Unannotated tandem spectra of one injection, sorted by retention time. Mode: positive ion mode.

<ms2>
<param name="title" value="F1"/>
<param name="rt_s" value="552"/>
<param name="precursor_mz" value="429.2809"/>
<mz>90.9786 109.0984 121.0671 123.0790 139.0755 142.0596 150.0738 158.9621 175.1516 184.0698 185.0756 199.0063 205.0360 205.0625 226.9546 227.0536 246.1173 292.1321 330.1899 345.3201 427.2387 427.2981</mz>
<intensity>295 572 397 277 229 361 295 999 373 373 241 325 301 397 921 343 265 265 313 253 271 307</intensity>
</ms2>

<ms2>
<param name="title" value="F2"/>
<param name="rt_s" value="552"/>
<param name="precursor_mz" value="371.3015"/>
<mz>55.0839 101.0598 102.0649 110.9814 111.0440 125.0629 129.0541 131.0531 143.0750 147.0611 166.9943 168.1304 215.8479 345.3016 369.1917</mz>
<intensity>118 422 105 99 999 111 386 105 128 118 86 113 38 69 63</intensity>
</ms2>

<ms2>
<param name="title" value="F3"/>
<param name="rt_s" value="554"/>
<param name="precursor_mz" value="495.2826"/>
<mz>125.0208 135.0150 158.9653 173.0981 175.0806 185.0190 207.0940 217.0925 226.9474 240.1317 302.1493 340.2687 391.2787 393.3048 429.2938 430.2972 447.2335 455.3500 458.4051 479.3560 489.5270 493.2548</mz>
<intensity>277 358 777 239 217 271 271 255 538 233 277 223 282 255 999 255 223 206 304 342 233 261</intensity>
</ms2>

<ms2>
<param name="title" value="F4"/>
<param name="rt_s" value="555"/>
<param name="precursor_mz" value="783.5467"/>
<mz>135.0035 184.0718 200.9559 226.9522 243.9451 333.0607 379.3111 389.2970 391.2771 393.2963 394.0394 394.3014 395.3024 413.2652 414.2638 417.2989 421.3281 428.1818 578.2602 585.3888 719.4568 724.4833</mz>
<intensity>49 214 57 75 66 50 59 49 52 999 54 120 188 536 203 74 58 54 50 55 54 57</intensity>
</ms2>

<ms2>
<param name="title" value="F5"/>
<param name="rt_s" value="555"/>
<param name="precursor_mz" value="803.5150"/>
<mz>155.0268 184.0743 184.1133 228.9621 262.1274 266.2517 268.9440 294.9319 334.2458 349.2654 362.9324 393.3008 413.2654 414.2709 417.2873 447.9157 448.3412 457.3151 467.1517 554.4387 627.9500 800.5078</mz>
<intensity>97 239 129 108 95 95 101 106 113 99 163 99 999 191 99 115 115 97 117 110 99 108</intensity>
</ms2>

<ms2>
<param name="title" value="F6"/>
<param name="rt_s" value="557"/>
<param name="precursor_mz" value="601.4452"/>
<mz>125.0623 145.1000 200.9528 201.1193 210.0676 220.1072 261.0989 269.1970 285.1454 329.2162 419.3384 444.3316 465.3483 503.3898 505.3832 517.4265 533.3738 541.4039 557.3549 599.3732 599.4042 599.4553</mz>
<intensity>480 610 500 619 590 510 580 600 489 580 569 510 510 489 500 559 660 500 619 879 510 999</intensity>
</ms2>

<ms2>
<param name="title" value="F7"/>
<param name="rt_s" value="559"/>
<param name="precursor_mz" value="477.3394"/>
<mz>129.0759 131.0892 143.0865 146.9811 149.0974 195.0586 207.0961 224.1326 237.1028 249.1859 253.1157 417.3896 435.3130 435.3390 439.3504 459.3414 461.3568 462.3662 462.4903 468.8937 475.3275 475.4237</mz>
<intensity>749 673 456 630 434 619 510 695 521 902 402 434 510 543 304 456 315 554 554 402 999 434</intensity>
</ms2>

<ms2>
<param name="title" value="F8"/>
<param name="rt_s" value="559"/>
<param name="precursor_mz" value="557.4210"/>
<mz>128.9538 145.0620 200.9463 203.1712 216.9256 217.9342 226.9487 235.1609 249.1922 257.2166 419.3109 429.2969 457.3814 458.3685 475.3584 487.3877 488.3811 511.3568 520.3608 543.3676 553.4014 555.4868</mz>
<intensity>472 999 645 362 605 393 456 440 558 417 472 385 511 433 495 401 409 511 370 393 433 425</intensity>
</ms2>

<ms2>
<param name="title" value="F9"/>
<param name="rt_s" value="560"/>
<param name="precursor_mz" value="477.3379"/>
<mz>129.9912 147.1189 161.1012 195.1730 228.2696 254.9940 263.1267 277.0852 326.2561 342.1283 349.1990 359.1766 363.2806 377.2383 407.3197 437.3324 437.3637 459.3636 461.3107 474.2231 475.3256 475.4973</mz>
<intensity>330 563 255 308 315 323 330 360 270 353 293 263 390 360 330 330 495 263 308 323 999 285</intensity>
</ms2>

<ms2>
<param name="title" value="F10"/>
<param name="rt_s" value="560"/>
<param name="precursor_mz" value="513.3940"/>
<mz>155.1058 158.9633 170.0764 182.0878 200.9593 209.0774 226.9508 230.1436 237.1615 239.9679 241.1038 241.8986 242.8436 244.9664 249.1518 255.0925 255.1148 256.9299 396.3768 480.3056 484.3573 492.3660</mz>
<intensity>830 549 774 999 563 872 900 732 816 858 619 886 647 703 619 732 717 577 703 633 788 774</intensity>
</ms2>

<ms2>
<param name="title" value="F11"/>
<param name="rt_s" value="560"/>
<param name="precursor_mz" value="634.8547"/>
<mz>145.1030 158.9634 167.1048 175.0816 179.0313 197.0709 200.1111 226.9516 227.9610 236.1665 295.1207 301.2121 321.1787 362.9277 374.3102 389.2651 427.3249 434.3265 497.3199 550.3355 619.4300 631.4377</mz>
<intensity>107 197 93 96 98 95 86 999 96 95 126 90 86 101 141 95 90 98 92 87 86 129</intensity>
</ms2>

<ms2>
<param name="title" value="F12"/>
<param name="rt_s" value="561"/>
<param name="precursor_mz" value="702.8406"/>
<mz>151.1434 158.9638 218.1461 226.9498 265.1709 265.9569 294.9365 295.9404 305.1799 362.9249 363.2844 391.3124 398.3524 430.9115 447.3423 498.8901 529.3848 537.3407 539.3540 558.3914 582.8914 634.9100</mz>
<intensity>139 245 118 408 108 141 207 116 112 367 120 224 114 999 116 193 120 112 129 110 116 126</intensity>
</ms2>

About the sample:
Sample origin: Acropora yongei
Mass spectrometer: maXis
Study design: Acropora yongei corals were examined for changes in platelet-activating factor (PAF) and related lipids under tissue growth, shading versus higher UV light, and competitive interactions.
Sample: extract: 70% methanol; method: C18 UPLC, positive ESI, maXis Q-TOF; material: coral tissue extract
Dataset: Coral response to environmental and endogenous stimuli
